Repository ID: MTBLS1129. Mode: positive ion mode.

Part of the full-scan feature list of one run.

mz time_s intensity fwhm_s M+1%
753.271 250 8.4e3 3 -
550.483 250 7.8e3 2 -
555.499 250 7.7e3 2 -
549.208 250 7.3e3 1 -
760.583 250 7.2e3 19 -
754.458 250 7.1e3 2 -
555.353 250 7.1e3 2 -
763.269 250 7.0e3 2 -
547.337 250 6.9e3 3 -
634.217 250 6.6e3 2 83
542.920 250 6.3e3 2 -
257.975 250 5.9e3 5 -
761.677 250 2.5e4 2 72
644.908 250 2.5e4 3 77
770.280 250 1.8e4 2 -
646.067 250 1.7e4 3 74
947.332 250 1.6e4 3 84
958.591 250 1.6e4 3 -
761.878 250 1.6e4 2 -
637.403 250 1.5e4 3 -
958.340 250 1.5e4 3 74
948.572 250 1.4e4 3 69
959.578 250 1.2e4 2 69
642.232 250 1.1e4 3 -
645.409 250 9.8e3 2 -
771.673 250 9.5e3 3 -
958.085 250 8.7e3 2 86
770.079 250 8.7e3 2 -
556.347 250 8.6e3 2 -
550.059 250 8.5e3 2 -
562.208 250 8.4e3 2 -
649.579 250 8.3e3 2 -
649.404 250 8.2e3 2 89
642.724 250 7.4e3 2 -
555.640 250 6.2e3 2 -
640.218 250 6.2e3 2 -
557.058 250 6.0e3 2 -
641.223 250 5.8e3 2 -
652.244 251 2.1e4 3 81
659.753 251 2.0e4 2 -
